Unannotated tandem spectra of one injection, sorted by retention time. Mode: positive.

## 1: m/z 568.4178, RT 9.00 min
117.0890, 37
175.1297, 32
281.2992, 19
282.2757, 55
283.2852, 19
309.3269, 19
310.3090, 62
327.3351, 18
565.5656, 100
566.5667, 33

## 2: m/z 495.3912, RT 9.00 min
87.0424, 13
98.9817, 100
133.0853, 13
147.1127, 12
267.1731, 15
284.8256, 11
375.3282, 10
435.3561, 43
436.3593, 14
457.3585, 10

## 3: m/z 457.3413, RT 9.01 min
137.1384, 9
177.1130, 5
287.0631, 7
344.1950, 7
406.9150, 13
412.2876, 6
453.7861, 6
455.3405, 14
455.4341, 8
457.3362, 100

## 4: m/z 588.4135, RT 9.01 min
81.0310, 41
117.0872, 83
175.1319, 83
186.1227, 100
244.1624, 52
306.2071, 39
343.1698, 38
389.2526, 38
585.4876, 57
586.5511, 64

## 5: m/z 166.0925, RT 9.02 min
84.0416, 2
107.0620, 2
124.0848, 75
125.0742, 7
126.0664, 2
138.0967, 2
148.0853, 2
166.0959, 100

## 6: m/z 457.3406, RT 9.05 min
113.0759, 10
120.9584, 8
212.0336, 7
251.1199, 8
264.0953, 10
266.2166, 7
289.1465, 7
313.0655, 10
431.0717, 8
457.3419, 100

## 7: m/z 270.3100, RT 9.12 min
113.0961, 100
148.0897, 83
177.0856, 57
183.1457, 83
184.8924, 73
195.1005, 77
211.0109, 100
211.0312, 87
212.1288, 57

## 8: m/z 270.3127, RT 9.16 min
85.1034, 13
98.1043, 4
141.1618, 4
168.9716, 3
197.1351, 4
203.0055, 4
217.1548, 4
228.1136, 5
270.3145, 100

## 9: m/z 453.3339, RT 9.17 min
98.9852, 14
158.0409, 5
187.0343, 76
188.0401, 18
224.1154, 5
233.1776, 8
271.8032, 7
287.0789, 5
451.2711, 7
453.3307, 100

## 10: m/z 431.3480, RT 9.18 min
98.9828, 100
116.9958, 7
137.0573, 8
149.0233, 8
165.0894, 7
167.0692, 10
267.1724, 10
277.1861, 8
429.3681, 10
431.3511, 84

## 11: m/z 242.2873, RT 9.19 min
162.1281, 78
186.1089, 100
200.1363, 74
215.1274, 67

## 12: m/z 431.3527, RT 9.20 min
98.9826, 100
151.0732, 7
165.0890, 10
167.0690, 17
179.0694, 10
267.1719, 8
403.3542, 6
429.2861, 16
429.3557, 10
431.3550, 64

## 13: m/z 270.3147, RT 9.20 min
147.0197, 7
148.0916, 5
149.0680, 7
187.1017, 4
230.0978, 5
230.1364, 7
244.1915, 3
270.3127, 100

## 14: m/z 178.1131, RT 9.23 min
94.0644, 55
96.0461, 85
119.0478, 52
150.0685, 100
150.0918, 50
161.1116, 45

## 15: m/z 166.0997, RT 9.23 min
107.0445, 2
124.0489, 2
124.0857, 88
124.1176, 3
125.0807, 7
125.1053, 2
138.1041, 3
148.0840, 12
149.0908, 4
166.0968, 100

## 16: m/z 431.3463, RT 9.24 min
98.9833, 100
151.0794, 7
165.0901, 14
167.0689, 30
179.0713, 12
191.1049, 6
207.0984, 12
375.2868, 9
429.2894, 16
429.3715, 39

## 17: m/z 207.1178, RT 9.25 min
83.0591, 13
96.0865, 14
124.0837, 33
125.0678, 22
125.0891, 14
148.0869, 83
150.0624, 44
165.1118, 97
166.0971, 100
187.9272, 11

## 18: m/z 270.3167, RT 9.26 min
85.0996, 100
123.1121, 74
163.0507, 76
186.2264, 54
187.0970, 39
224.1479, 52
230.1281, 91
230.1476, 78
244.1129, 50
246.0623, 41

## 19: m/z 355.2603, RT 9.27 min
81.0677, 36
107.0832, 26
133.1024, 26
145.0991, 51
159.1147, 100
169.0377, 25
195.1418, 62
199.1461, 28
235.1688, 51
286.8233, 32

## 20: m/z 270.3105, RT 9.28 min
101.0694, 3
114.1363, 5
173.1251, 3
187.1239, 3
189.1445, 5
197.1490, 6
212.0783, 3
230.1370, 10
250.9441, 3
270.3125, 100

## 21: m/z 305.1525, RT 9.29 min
80.9460, 6
87.9753, 4
91.0537, 11
135.0863, 4
138.9073, 6
163.0954, 5
181.0729, 5
218.0687, 7
305.1554, 100

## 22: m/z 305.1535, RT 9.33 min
80.9487, 4
91.0536, 11
147.0645, 4
168.0345, 5
207.1487, 6
226.0520, 8
263.8333, 5
303.1377, 7
303.2936, 5
305.1560, 100

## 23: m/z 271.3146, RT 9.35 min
85.0995, 31
86.1087, 19
122.0678, 13
130.0257, 17
172.0822, 16
178.0960, 15
230.1367, 57
231.1413, 18
242.0997, 14
271.3140, 100

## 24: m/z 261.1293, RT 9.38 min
136.0867, 6
188.1080, 12
201.1211, 8
208.8796, 5
215.1153, 5
221.0723, 6
245.1065, 5
259.0904, 6
259.1079, 7
261.1297, 100

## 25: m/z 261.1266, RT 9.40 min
90.9753, 58
97.0767, 100
138.0942, 100
175.0603, 81
184.8834, 56
189.0847, 72
244.1160, 67
259.1214, 61

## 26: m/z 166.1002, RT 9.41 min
83.0625, 6
84.0418, 7
85.0419, 3
107.0572, 3
123.0475, 3
123.0810, 3
124.0850, 100
125.0704, 9
125.0850, 8
148.0853, 5

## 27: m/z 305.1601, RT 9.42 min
85.0968, 4
86.0569, 3
89.0623, 4
162.0415, 4
164.0756, 4
212.2373, 4
260.1160, 6
288.0441, 5
303.1404, 6
305.1563, 100

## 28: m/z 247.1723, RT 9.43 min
83.0612, 3
124.0855, 100
125.0887, 17
147.0588, 4
165.1130, 7
171.0803, 3
189.0628, 3
189.1198, 4
203.0895, 3
206.1415, 4

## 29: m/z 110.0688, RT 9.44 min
78.3240, 3
110.0697, 100

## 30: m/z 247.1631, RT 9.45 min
124.0842, 100
125.0884, 13
165.1089, 5
187.0632, 4
189.1162, 5
206.1105, 3
206.1387, 9
227.1653, 4
228.1059, 3
247.1643, 13

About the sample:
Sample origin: Homo sapiens
MS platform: maXis impact HD
Method: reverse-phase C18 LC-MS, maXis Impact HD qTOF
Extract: 90% ethanol-water
Material: stool (fecal swab)
Title: American Gut Phase 1 - Metabolomics
MassIVE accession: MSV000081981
